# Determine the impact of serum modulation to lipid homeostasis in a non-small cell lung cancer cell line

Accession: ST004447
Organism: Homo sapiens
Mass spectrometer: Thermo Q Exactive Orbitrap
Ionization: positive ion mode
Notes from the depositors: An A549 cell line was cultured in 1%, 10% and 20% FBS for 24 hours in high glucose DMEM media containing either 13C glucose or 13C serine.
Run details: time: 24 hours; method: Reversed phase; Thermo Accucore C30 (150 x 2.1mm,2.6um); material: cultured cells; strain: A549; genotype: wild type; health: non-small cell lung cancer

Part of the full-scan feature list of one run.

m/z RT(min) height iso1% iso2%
879.881 24.54 1.3e6 44 58
835.807 24.59 1.2e6 69 -
837.813 24.60 1.3e6 66 103
849.854 24.60 1.3e6 51 82
845.841 24.61 1.4e6 59 97
841.827 24.61 1.2e6 62 109
824.770 24.62 3.7e6 55 18
688.602 24.67 1.8e6 52 14
947.880 24.86 2.0e6 60 18
369.351 24.93 7.2e6 29 4
714.618 24.94 3.3e7 55 16
719.573 24.94 4.8e6 53 13
742.649 24.94 1.3e6 51 17
735.547 24.94 1.1e6 49 -
933.858 25.18 1.8e6 59 86
904.833 25.26 3.0e6 59 44
917.876 25.26 2.7e6 63 93
915.869 25.26 2.3e6 69 -
921.889 25.26 1.7e6 52 64
907.843 25.27 8.2e6 59 60
913.862 25.27 1.6e6 77 -
690.618 25.33 1.0e7 52 12
881.827 25.33 6.2e6 58 52
891.861 25.33 5.0e6 57 88
889.854 25.33 4.3e6 69 -
895.874 25.33 3.3e6 56 70
878.817 25.33 3.2e6 55 34
887.847 25.33 2.8e6 81 -
899.887 25.33 2.1e6 62 89
885.840 25.33 1.9e6 74 -
903.900 25.33 1.6e6 54 79
695.572 25.33 1.1e6 51 14
369.351 25.34 3.7e6 28 4
865.845 25.41 1.3e6 56 93
869.858 25.41 1.1e6 58 95
873.872 25.41 1.1e6 57 103
716.634 25.43 6.4e6 51 20
852.802 25.43 1.9e6 57 21
742.650 25.58 3.6e6 53 93
647.646 25.79 2.3e6 38 9
640.603 25.85 4.3e6 45 9
666.618 25.93 7.5e6 50 12
369.351 25.93 4.5e6 30 4
376.395 25.95 1.6e6 25 -
699.677 25.96 5.0e6 49 10
692.634 26.01 1.9e6 48 -
725.693 26.06 2.7e6 52 12
718.649 26.10 2.0e6 50 41
909.859 26.15 1.1e6 60 81
654.618 26.33 1.4e6 44 10
772.687 26.43 1.9e6 43 52
770.681 26.43 1.5e6 59 -
675.677 26.77 2.6e6 45 8
376.395 26.77 1.3e6 30 -
1326.277 26.79 1.1e6 93 50
668.634 26.81 1.9e7 51 -
369.351 26.81 1.1e7 30 -
1319.234 26.82 5.4e6 105 58
670.640 26.84 3.2e6 20 -
673.588 26.84 2.1e6 44 14
642.618 27.06 3.5e6 44 9
1267.202 27.06 1.4e6 92 50
338.341 29.45 2.8e6 - -
641.320 30.86 1.5e6 - -
568.296 32.62 7.8e7 28 6
320.170 32.62 1.3e7 15 -
392.191 32.62 5.7e6 - -
640.317 32.62 5.1e6 - -
514.286 32.62 2.5e6 - -
371.101 32.62 1.1e6 - -
239.106 34.39 9.7e6 - -
283.070 34.40 2.4e6 7 -
261.088 34.41 2.4e6 - -
397.146 34.41 1.5e6 - -
255.100 34.41 1.3e6 - -
573.251 34.58 6.5e6 - -
325.125 34.58 4.5e6 14 -
574.254 34.71 1.6e6 - -
589.225 34.84 1.9e6 - -
